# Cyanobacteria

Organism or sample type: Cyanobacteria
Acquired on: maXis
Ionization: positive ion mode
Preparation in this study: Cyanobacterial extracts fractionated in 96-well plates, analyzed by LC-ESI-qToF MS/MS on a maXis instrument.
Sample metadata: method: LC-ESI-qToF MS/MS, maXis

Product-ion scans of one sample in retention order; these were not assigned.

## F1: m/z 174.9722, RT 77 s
97.995 46
107.001 79
116.005 53
117.004 14
125.010 23
137.002 59
137.997 12
146.008 100
147.008 16
174.971 17

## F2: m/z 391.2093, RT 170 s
121.105 12
149.025 15
224.042 12
267.098 12
291.061 12
291.272 12
326.885 13
374.232 16
389.194 41
391.210 100

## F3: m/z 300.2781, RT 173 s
140.142 20
175.044 12
187.159 8
213.094 8
220.102 10
235.169 9
238.029 8
250.779 8
264.101 8
300.277 100

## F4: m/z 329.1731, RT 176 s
105.071 6
131.085 6
191.030 5
209.135 5
227.103 8
311.169 5
313.184 10
316.710 6
327.170 6
329.173 100

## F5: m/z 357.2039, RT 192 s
118.951 2
239.182 2
256.153 2
296.170 2
296.205 2
337.176 4
339.191 3
341.213 2
355.190 39
357.205 100

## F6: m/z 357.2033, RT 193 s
105.074 8
132.884 5
175.113 7
189.095 5
254.051 5
313.177 10
337.173 6
355.187 84
355.276 6
357.203 100

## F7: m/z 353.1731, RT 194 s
119.048 15
157.099 16
193.098 19
216.949 18
231.137 16
279.198 17
335.188 18
351.154 26
351.213 76
353.170 100

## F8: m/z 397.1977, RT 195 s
153.061 11
201.091 10
203.035 11
255.134 10
335.161 11
339.193 11
367.181 11
370.177 10
381.205 14
397.199 100

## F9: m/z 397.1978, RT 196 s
171.080 9
216.082 8
274.088 8
349.202 7
359.173 9
360.163 8
370.132 8
390.964 10
395.244 10
397.200 100

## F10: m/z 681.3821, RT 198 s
100.109 20
246.080 13
353.166 19
375.284 14
399.196 13
492.180 13
502.660 12
554.281 55
555.287 16
681.383 100

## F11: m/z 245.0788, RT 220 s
107.966 9
140.146 7
141.042 7
165.025 8
166.995 7
170.983 7
175.065 6
191.941 6
223.280 8
245.079 100

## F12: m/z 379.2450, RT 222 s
122.071 6
185.060 5
236.864 5
237.173 6
238.951 6
261.101 7
283.844 6
320.205 5
339.201 11
379.247 100

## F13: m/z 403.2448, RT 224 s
107.085 8
123.142 7
145.099 7
160.122 9
191.150 7
249.171 7
295.106 7
386.224 7
401.228 14
403.246 100

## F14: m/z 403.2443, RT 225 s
214.092 9
235.142 11
277.104 10
277.177 14
279.881 11
335.188 10
336.651 9
357.204 10
401.227 22
403.245 100

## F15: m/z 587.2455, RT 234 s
161.133 4
167.099 5
281.097 4
323.128 5
329.144 4
344.854 4
511.345 5
559.246 17
560.254 5
587.244 100

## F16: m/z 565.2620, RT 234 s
124.112 13
185.072 13
369.142 24
370.140 12
440.212 15
466.192 13
468.207 12
537.263 11
538.269 15
565.262 100

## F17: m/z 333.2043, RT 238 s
187.080 6
223.114 5
225.161 5
266.204 5
267.179 5
289.959 5
303.175 7
320.868 6
331.189 25
333.202 100

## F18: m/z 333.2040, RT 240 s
119.068 6
147.057 5
236.144 8
247.133 7
251.145 8
280.941 6
289.143 5
294.908 6
331.187 28
333.205 100

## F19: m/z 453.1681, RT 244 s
128.064 5
197.148 4
226.120 4
253.189 4
282.892 4
311.050 4
360.889 4
409.102 5
414.259 4
453.166 100

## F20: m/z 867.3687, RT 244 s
312.100 5
331.014 5
367.154 5
437.181 7
453.168 100
454.170 24
455.166 20
456.160 5
598.297 5
712.852 5

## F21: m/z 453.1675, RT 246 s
149.096 3
203.106 4
265.101 3
301.171 3
320.226 4
332.667 3
343.222 5
412.220 3
451.201 4
453.165 100

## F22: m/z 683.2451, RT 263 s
125.100 10
159.086 9
197.137 9
305.042 10
352.163 9
548.348 8
599.190 8
655.240 10
681.228 16
683.248 100

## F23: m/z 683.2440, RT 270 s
205.076 1
363.187 1
536.882 1
584.175 1
624.261 2
625.252 1
655.248 5
656.259 2
657.244 3
683.245 100

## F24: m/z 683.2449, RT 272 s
408.173 1
556.183 2
558.199 1
584.178 2
624.263 2
625.266 3
655.248 8
656.255 4
657.254 3
683.245 100

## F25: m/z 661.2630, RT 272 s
124.113 7
174.126 8
271.124 9
417.142 17
418.138 10
536.217 14
562.194 8
633.268 17
634.267 8
661.263 100

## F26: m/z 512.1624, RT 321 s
204.982 11
236.979 14
357.029 17
371.253 10
392.102 11
435.321 11
482.221 12
510.165 100
510.325 11
512.160 85

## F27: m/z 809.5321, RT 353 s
149.096 9
213.088 8
263.144 7
310.906 8
337.178 22
338.173 8
495.345 100
496.349 40
765.038 7
769.862 9

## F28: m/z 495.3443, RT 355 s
109.100 8
158.959 8
226.951 15
297.264 8
299.120 9
315.263 9
424.243 10
479.353 9
493.310 42
495.346 100

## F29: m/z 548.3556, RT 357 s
306.207 6
414.211 5
428.280 23
429.278 9
461.318 6
498.879 7
515.766 6
517.339 8
546.341 6
548.356 100

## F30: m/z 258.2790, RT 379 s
130.968 4
147.124 4
194.924 4
204.102 5
215.156 4
240.263 4
253.899 4
256.261 13
256.297 15
258.279 100

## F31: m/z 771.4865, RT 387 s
226.948 6
301.140 16
302.142 6
303.150 5
495.345 6
497.354 6
524.853 5
634.893 7
713.356 6
771.485 100

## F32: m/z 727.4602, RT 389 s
158.963 5
255.080 3
301.064 3
303.129 4
331.233 4
336.687 3
357.215 3
641.372 3
668.378 4
727.458 100

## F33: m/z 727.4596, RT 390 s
265.175 3
281.144 4
396.706 3
581.298 4
643.570 4
673.390 3
696.296 4
724.518 5
725.255 4
727.460 100

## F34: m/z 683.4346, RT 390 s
172.070 4
235.133 4
273.149 4
294.942 4
301.914 5
319.126 4
435.218 4
583.195 4
598.361 3
683.433 100

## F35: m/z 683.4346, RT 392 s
125.098 2
126.065 2
261.040 2
379.149 2
415.236 2
435.218 2
559.492 2
583.821 2
677.886 3
683.435 100

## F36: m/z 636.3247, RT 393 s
165.129 34
176.019 26
306.131 26
468.836 28
482.247 25
513.250 25
533.465 31
634.447 52
634.539 31
636.319 100

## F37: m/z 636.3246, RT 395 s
121.063 18
158.965 22
273.228 19
275.162 19
408.744 19
453.238 18
481.234 24
536.319 18
634.455 38
636.322 100

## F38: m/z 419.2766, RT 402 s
142.072 2
220.934 2
223.075 2
229.190 2
232.131 2
282.897 2
293.125 2
301.089 2
333.173 2
419.276 100

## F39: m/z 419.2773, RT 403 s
159.083 2
197.137 2
209.141 2
215.109 2
249.152 2
336.658 1
352.227 2
361.297 1
405.175 1
419.277 100

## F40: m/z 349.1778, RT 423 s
140.141 8
145.113 8
179.960 9
195.033 7
220.144 6
270.313 14
279.105 7
289.972 8
291.122 8
349.178 100

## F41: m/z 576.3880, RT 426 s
288.923 3
306.204 3
350.179 4
400.275 3
428.277 15
429.294 3
460.295 8
544.359 5
545.356 5
576.388 100

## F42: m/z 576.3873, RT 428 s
306.207 4
400.277 4
416.307 6
428.277 15
429.276 5
460.303 7
544.357 10
545.370 3
574.857 3
576.387 100

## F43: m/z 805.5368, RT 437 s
152.810 11
158.960 10
294.928 8
347.246 10
349.140 10
349.176 100
350.179 20
479.346 8
497.350 8
539.371 9

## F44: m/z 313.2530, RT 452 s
47.927 8
129.076 10
131.089 8
149.064 8
149.101 8
157.103 13
174.941 8
257.128 8
311.252 9
313.253 100

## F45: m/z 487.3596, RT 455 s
131.089 6
151.039 5
216.929 5
352.174 6
376.878 6
429.230 5
439.363 6
442.189 5
485.223 5
487.359 100

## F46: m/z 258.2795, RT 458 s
188.982 7
190.166 7
194.964 7
219.101 9
220.121 7
240.263 7
255.115 7
256.265 12
256.311 9
258.280 100

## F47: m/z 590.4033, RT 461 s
402.311 8
414.265 15
415.260 27
416.261 10
454.132 8
479.349 20
480.351 10
489.807 9
558.371 10
590.403 100

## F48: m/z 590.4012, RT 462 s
135.052 5
136.059 5
139.047 5
371.676 5
387.269 5
414.260 16
415.266 6
479.350 12
498.385 6
590.401 100

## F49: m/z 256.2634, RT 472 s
103.096 2
121.103 2
172.169 2
173.129 2
213.004 3
213.783 2
234.953 3
240.232 2
254.248 2
256.263 100

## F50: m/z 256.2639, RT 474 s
90.063 8
125.135 8
143.165 6
144.062 6
147.119 7
158.933 6
177.167 9
189.171 7
234.943 7
256.264 100

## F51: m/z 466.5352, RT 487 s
157.059 11
330.909 14
353.271 8
360.292 11
362.858 12
373.820 10
376.199 9
464.508 6
466.533 100

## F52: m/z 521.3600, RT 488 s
157.099 2
271.317 2
283.180 2
328.210 2
407.381 2
437.163 2
439.159 2
489.296 3
517.344 2
521.359 100

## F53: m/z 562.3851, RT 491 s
226.952 6
229.144 6
349.025 6
356.907 6
362.918 7
365.277 7
496.867 7
521.360 100
522.362 56
559.412 7

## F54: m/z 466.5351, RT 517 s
201.089 3
226.950 6
242.301 3
337.191 3
347.072 3
394.185 4
400.788 4
431.274 3
464.961 3
466.534 100

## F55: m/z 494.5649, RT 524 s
93.068 5
232.126 5
242.263 5
268.302 5
288.922 13
454.289 5
474.286 4
492.357 11
492.549 7
494.564 100

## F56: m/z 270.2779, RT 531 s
132.984 9
173.134 5
220.008 8
268.309 9
270.278 100

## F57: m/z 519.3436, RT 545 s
172.959 64
206.152 64
271.323 62
317.918 58
430.832 58
448.990 64
477.323 61
516.402 78
517.361 50
519.340 100

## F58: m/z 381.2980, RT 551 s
109.103 10
127.111 7
131.086 7
201.046 7
203.179 7
226.953 6
266.892 8
295.256 6
364.333 6
381.296 100

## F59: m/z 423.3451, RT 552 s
137.131 3
177.114 4
257.182 3
262.047 4
264.207 4
288.922 4
361.705 3
415.328 4
421.240 5
423.344 100

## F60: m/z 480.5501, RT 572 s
121.105 5
194.117 5
235.124 5
293.273 5
413.887 6
418.764 5
439.132 12
441.126 5
478.535 9
480.548 100

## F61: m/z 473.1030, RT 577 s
116.052 8
128.142 3
172.116 38
173.120 3
204.088 3
286.037 4
287.033 3
471.104 100
471.329 5
473.102 61

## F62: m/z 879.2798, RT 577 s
172.116 27
173.119 5
200.956 4
226.951 5
286.035 5
471.105 100
472.107 33
473.103 72
474.106 17
475.098 9

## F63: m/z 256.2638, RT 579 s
55.957 5
123.115 6
160.097 5
165.895 5
183.076 6
234.913 5
238.253 5
240.838 5
241.029 5
256.264 100

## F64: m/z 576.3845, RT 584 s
226.950 10
288.919 7
320.859 6
373.977 7
440.256 8
482.744 6
573.807 7
573.903 11
574.406 7
576.383 100

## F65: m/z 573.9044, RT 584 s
158.965 96
211.206 85
358.778 88
380.285 98
521.757 100
554.914 92
555.570 92
570.855 96
571.356 94
573.906 85

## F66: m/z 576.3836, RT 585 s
172.120 4
177.109 4
226.952 4
565.385 4
565.893 5
573.402 6
573.883 5
573.926 7
574.411 4
576.383 100

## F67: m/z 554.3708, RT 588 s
150.128 8
226.950 8
254.285 7
420.879 9
551.694 7
551.900 12
552.399 13
552.634 8
552.784 8
554.371 100

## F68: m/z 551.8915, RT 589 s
158.960 40
210.118 100
218.129 48
254.137 43
295.096 41
307.135 42
417.241 52
425.228 42
504.549 41
518.988 49

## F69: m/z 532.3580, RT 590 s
158.965 12
226.951 15
348.682 11
362.933 10
405.198 11
477.172 11
521.870 12
529.369 15
530.382 10
532.355 100

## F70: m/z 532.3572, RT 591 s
123.049 4
177.111 4
210.111 4
226.952 6
453.797 4
465.221 11
521.375 5
522.366 4
529.361 6
532.358 100

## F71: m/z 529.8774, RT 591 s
177.114 67
196.101 95
242.843 81
264.929 58
265.188 73
460.866 67
465.213 100
480.796 81
481.254 64
521.354 88

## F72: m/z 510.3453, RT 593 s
173.113 9
284.296 9
363.934 9
373.708 9
373.777 9
374.894 8
492.550 9
507.862 11
508.580 100
510.343 60

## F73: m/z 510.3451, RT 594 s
226.949 17
256.302 11
268.309 8
308.888 8
376.886 8
408.788 9
471.114 11
499.348 8
508.581 65
510.347 100

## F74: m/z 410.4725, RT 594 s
242.287 7
311.254 9
323.221 11
324.804 8
371.158 20
395.363 8
410.471 100

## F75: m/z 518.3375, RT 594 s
201.908 61
210.097 84
226.948 100
243.927 65
447.283 82
474.091 74
494.855 72
515.353 75
516.355 61

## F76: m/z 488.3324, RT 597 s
158.959 10
311.292 9
351.200 11
352.893 12
358.771 10
371.856 15
437.234 10
478.347 10
486.500 15
488.332 100

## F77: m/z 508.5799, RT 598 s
226.948 11
238.913 9
306.902 12
365.379 8
373.274 11
373.720 8
410.467 8
471.100 12
506.570 9
508.582 100

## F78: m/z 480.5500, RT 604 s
116.047 2
172.120 2
177.111 2
439.134 2
444.309 2
444.802 4
445.310 2
445.799 2
478.532 2
480.549 100

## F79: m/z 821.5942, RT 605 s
158.962 12
226.952 33
362.925 12
494.544 9
497.706 7
593.847 8
687.157 8
754.904 8
757.378 8
821.599 100

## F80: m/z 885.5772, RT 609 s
226.951 7
413.266 45
414.266 12
415.271 5
494.562 29
495.300 100
495.570 11
496.302 30
497.303 5
885.581 7

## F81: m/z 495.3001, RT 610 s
226.950 6
242.280 1
286.310 1
294.926 2
362.925 1
380.336 1
381.301 2
430.914 1
492.547 4
495.300 100

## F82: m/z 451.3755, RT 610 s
210.120 4
309.168 6
349.133 4
368.827 6
413.269 35
414.276 4
431.280 5
449.345 4
451.377 100

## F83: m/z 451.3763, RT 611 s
226.954 2
244.932 2
257.237 2
308.052 2
329.112 2
381.302 2
411.169 3
413.264 12
414.267 3
451.376 100

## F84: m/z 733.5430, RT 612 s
158.962 7
226.917 8
226.948 27
279.162 8
294.934 10
378.897 11
430.922 8
451.367 11
494.571 8
733.541 100

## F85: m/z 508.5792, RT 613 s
124.122 8
158.965 8
177.109 9
184.895 8
226.251 8
226.953 12
254.134 8
306.904 10
413.264 13
508.574 100

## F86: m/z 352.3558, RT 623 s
107.984 12
145.955 10
216.925 8
295.146 8
308.821 8
312.905 8
314.189 9
350.184 9
350.383 9
352.357 100

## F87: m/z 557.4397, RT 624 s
200.871 13
215.112 12
220.927 9
554.373 12
554.473 10
554.865 16
555.284 14
555.345 9
555.885 9
557.436 100

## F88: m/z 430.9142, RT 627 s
158.966 13
166.103 7
226.952 100
227.035 8
238.917 8
320.864 9
321.181 7
428.324 11
428.357 7
429.326 11

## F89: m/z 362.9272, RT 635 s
90.972 18
158.966 100
158.988 18
185.906 18
226.952 81
252.882 19
331.818 16

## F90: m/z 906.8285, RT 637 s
158.963 12
226.953 100
430.913 12
438.501 15
498.911 10
521.234 11
553.630 11
634.876 23
770.847 19
903.583 10

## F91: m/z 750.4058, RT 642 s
226.951 10
693.354 7
694.349 8
709.383 100
710.383 45
711.153 4
711.380 56
712.383 18
746.834 7
747.850 6

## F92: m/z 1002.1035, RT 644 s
158.969 12
242.933 11
369.202 10
446.892 10
492.554 10
494.569 100
495.570 96
496.574 22
799.708 10
864.769 10

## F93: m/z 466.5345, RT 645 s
134.998 6
185.879 6
227.955 5
242.279 5
284.817 7
396.282 5
422.658 6
462.321 5
463.301 9
466.534 100

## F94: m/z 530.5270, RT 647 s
158.964 14
184.889 10
226.951 47
362.936 6
370.805 7
430.920 7
442.865 6
528.434 7
528.550 9
530.525 100

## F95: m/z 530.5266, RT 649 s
226.899 5
226.952 37
229.120 5
319.133 5
362.932 9
363.745 5
430.913 13
528.552 9
528.993 5
530.530 100

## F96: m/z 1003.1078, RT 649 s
226.951 18
227.946 7
306.896 7
366.251 7
456.832 11
494.567 100
495.568 64
496.576 10
524.849 8
703.885 9

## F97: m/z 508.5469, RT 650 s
226.951 4
256.263 6
257.270 3
284.299 5
330.822 3
430.951 3
441.292 7
506.320 4
506.562 7
508.547 100

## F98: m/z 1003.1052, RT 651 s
226.953 23
320.864 8
362.918 7
494.564 100
495.568 39
496.568 7
515.905 6
666.841 7
702.851 9
864.776 11

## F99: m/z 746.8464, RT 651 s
226.950 6
235.131 2
653.316 3
693.344 3
694.350 3
695.353 4
709.379 100
710.382 32
711.377 22
746.847 4

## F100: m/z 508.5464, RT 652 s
158.964 6
256.262 7
257.268 9
282.306 3
284.296 6
285.299 6
306.892 5
506.563 10
506.611 4
508.544 100
